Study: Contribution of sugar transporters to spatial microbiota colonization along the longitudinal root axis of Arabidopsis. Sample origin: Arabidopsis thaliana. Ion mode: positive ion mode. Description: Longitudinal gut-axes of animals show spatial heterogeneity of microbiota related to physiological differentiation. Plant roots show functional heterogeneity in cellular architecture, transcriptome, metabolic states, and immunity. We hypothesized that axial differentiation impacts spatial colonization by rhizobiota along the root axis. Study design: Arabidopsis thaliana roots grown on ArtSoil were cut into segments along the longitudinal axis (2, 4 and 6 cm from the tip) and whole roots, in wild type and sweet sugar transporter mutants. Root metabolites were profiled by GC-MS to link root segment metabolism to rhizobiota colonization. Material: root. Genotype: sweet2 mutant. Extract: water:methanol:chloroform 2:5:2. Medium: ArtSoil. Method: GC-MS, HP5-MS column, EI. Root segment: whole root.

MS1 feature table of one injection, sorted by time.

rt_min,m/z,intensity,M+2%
8.66,61.0,2.0e4,14
8.66,87.0,2.0e4,-
8.66,178.0,2.0e4,-
8.66,107.0,1.9e4,25
8.66,239.0,1.9e4,25
8.66,145.0,1.8e4,-
8.66,116.0,1.7e4,-
8.66,71.1,1.6e4,-
8.66,120.0,1.6e4,-
8.66,85.0,1.6e4,-
8.66,104.0,1.4e4,-
8.66,387.1,1.1e4,21
8.66,176.0,1.1e4,-
8.66,70.0,1.0e4,-
8.66,113.0,9.0e3,-
8.66,91.0,8.8e3,-
8.66,89.8,7.8e3,-
8.66,106.0,6.8e3,-
8.66,143.0,4.3e3,-
8.66,96.0,3.5e3,-
8.66,83.0,3.2e3,-
8.66,311.1,3.1e3,-
8.66,295.0,2.9e3,-
8.66,162.0,2.8e3,-
8.66,312.1,2.7e3,-
8.66,297.1,1.5e4,-
8.66,237.0,6.3e3,-
8.66,99.0,2.9e3,-
8.66,98.0,2.6e3,-
8.70,238.1,2.5e3,-
8.70,175.0,4.0e3,-
8.70,224.0,4.0e3,-
8.70,254.1,3.4e3,-
8.71,217.0,3.5e3,-
8.72,146.1,5.3e3,-
8.73,110.0,4.7e3,-
8.73,173.0,1.0e4,-
8.73,129.0,4.8e3,-
8.73,101.0,4.3e3,-
8.75,181.0,2.2e4,-
8.75,163.0,6.9e3,-
8.75,136.9,5.3e3,28
8.76,155.0,1.6e4,-
8.76,171.0,7.5e3,-
8.76,164.9,3.5e3,-
8.78,211.1,5.2e3,-
8.79,68.1,2.5e3,-
8.79,183.0,1.3e4,-
8.80,341.0,5.0e3,23
8.80,429.1,2.5e3,-
8.82,231.1,4.5e3,-
8.83,136.0,1.3e4,6
8.83,106.0,8.3e3,-
8.86,131.0,1.2e4,-
8.86,133.0,6.7e3,-
8.86,101.0,4.1e3,-
8.86,221.1,3.3e3,-
8.86,248.1,2.9e3,-
8.86,87.0,2.6e3,-
8.86,204.0,2.5e3,-
8.87,146.1,1.4e4,-
8.87,100.1,1.3e4,-
8.87,220.1,1.0e4,-
8.87,132.0,9.6e3,-
8.87,170.1,4.4e3,-
8.87,233.1,4.2e3,-
8.87,260.1,4.1e3,-
8.87,86.0,4.1e3,-
8.87,129.0,4.0e3,-
8.87,114.1,3.7e3,-
8.87,128.0,3.2e3,-
8.87,80.6,3.1e3,-
8.89,116.1,4.9e3,-
8.90,115.1,1.5e4,-
8.90,232.1,1.4e4,-
8.90,216.1,8.9e3,-
8.90,108.5,2.6e3,-
8.93,341.0,3.9e3,26
8.93,156.1,2.9e3,-
8.98,210.9,2.5e3,-
9.00,117.0,7.8e3,-
9.00,132.0,2.6e3,-
9.01,112.0,5.8e3,-
9.01,162.0,3.5e3,-
9.01,118.0,2.6e3,-
9.01,256.0,4.3e3,9
9.02,86.0,1.3e4,-
9.02,276.1,8.9e3,14
9.02,100.0,8.2e3,-
9.03,172.1,1.0e4,-
9.03,133.0,8.8e3,-
9.03,129.0,7.8e3,-
9.03,173.0,6.8e3,-
9.03,61.0,2.7e3,-
9.04,172.0,1.2e4,-
9.04,116.0,4.9e3,-
9.04,218.1,3.2e3,-
9.04,183.0,3.8e3,-
9.05,156.1,2.6e3,-
9.05,217.1,2.5e3,-
9.09,207.0,1.1e4,15
9.09,310.9,4.1e3,21
9.09,345.0,3.9e3,-
9.09,267.0,3.7e3,-
9.09,191.0,3.3e3,-
9.09,250.9,3.1e3,-
9.10,413.1,2.5e3,-
9.11,116.0,3.1e3,-
9.11,240.0,2.5e3,20
9.14,131.1,1.1e4,-
9.14,113.0,2.7e3,-
9.14,254.1,2.6e3,-
9.16,180.0,6.0e3,12
9.19,129.0,2.7e3,-
9.21,341.0,2.6e3,-
9.22,183.0,2.8e3,-
9.26,129.0,2.5e3,-
9.27,227.1,2.4e4,5
9.27,100.1,9.6e3,-
9.27,202.0,6.0e3,-
9.27,186.0,4.9e3,10
9.28,189.0,1.8e4,-
9.28,292.1,1.5e4,13
9.28,133.0,5.7e3,-
9.28,102.0,4.8e3,-
9.28,190.0,4.4e3,-
9.28,307.1,3.3e3,16
9.28,191.0,3.1e3,-
9.28,103.0,8.1e3,-
9.28,205.1,6.1e3,-
9.29,101.0,4.0e3,-
9.29,117.0,5.5e3,-
9.29,116.0,4.0e3,-
9.30,429.1,3.3e3,-
9.30,341.0,6.9e3,23
9.31,222.0,2.6e3,-
9.32,174.1,5.1e3,-
9.32,86.0,3.2e3,-
9.33,184.0,2.4e4,7
9.33,285.1,8.6e3,10
9.33,227.1,2.5e3,-
9.35,241.1,1.3e4,10
9.35,256.1,6.9e3,11
9.35,255.1,6.5e3,-
9.35,99.0,5.3e3,-
9.35,113.0,3.0e3,-
9.37,245.0,2.2e4,11
9.37,143.0,3.1e3,-
9.42,103.0,4.9e3,-
9.45,221.1,1.9e4,13
9.45,355.1,8.8e3,27
9.45,267.0,7.8e3,22
9.45,282.0,3.0e3,-
9.46,281.0,9.1e3,-
9.46,443.2,7.0e3,28
9.46,217.1,5.2e3,11
9.46,213.1,2.7e3,-
9.50,105.0,2.7e3,-
9.51,132.1,1.3e4,-
9.51,159.0,3.1e3,-
9.51,187.1,2.9e3,-
9.51,81.1,7.8e3,-
9.51,86.1,4.1e3,-
9.51,171.1,3.5e3,-
9.51,68.1,2.6e3,-
9.51,201.2,2.4e4,3
9.51,114.1,2.3e4,-
9.51,85.1,2.2e4,-
9.51,84.1,1.9e4,-
9.51,110.1,1.5e4,-
9.51,95.1,1.4e4,-
9.51,96.1,1.3e4,-
9.51,82.1,1.1e4,-
9.51,67.0,7.3e3,-
9.51,157.1,7.1e3,-
9.55,256.1,5.1e3,15
9.55,241.1,1.7e4,12
9.60,72.1,1.7e4,-
9.60,202.1,5.0e3,-
9.60,129.0,5.0e3,-
9.60,262.1,3.8e3,-
9.60,85.0,3.6e3,-
9.60,143.0,3.5e3,-
9.60,71.0,3.2e3,-
9.60,145.1,2.8e3,-
9.60,176.0,2.7e3,-
9.60,190.0,2.5e4,-
9.60,103.0,2.3e4,15
9.60,130.0,2.2e4,-
9.60,115.0,1.9e4,-
9.60,174.0,1.6e4,-
9.60,191.1,1.3e4,15
9.60,163.1,1.3e4,9
9.60,172.1,1.2e4,-
9.60,102.0,1.2e4,-
9.60,146.1,1.1e4,-
9.60,86.0,8.0e3,-
9.60,144.0,8.0e3,-
9.60,118.0,7.7e3,-
9.60,89.0,7.4e3,-
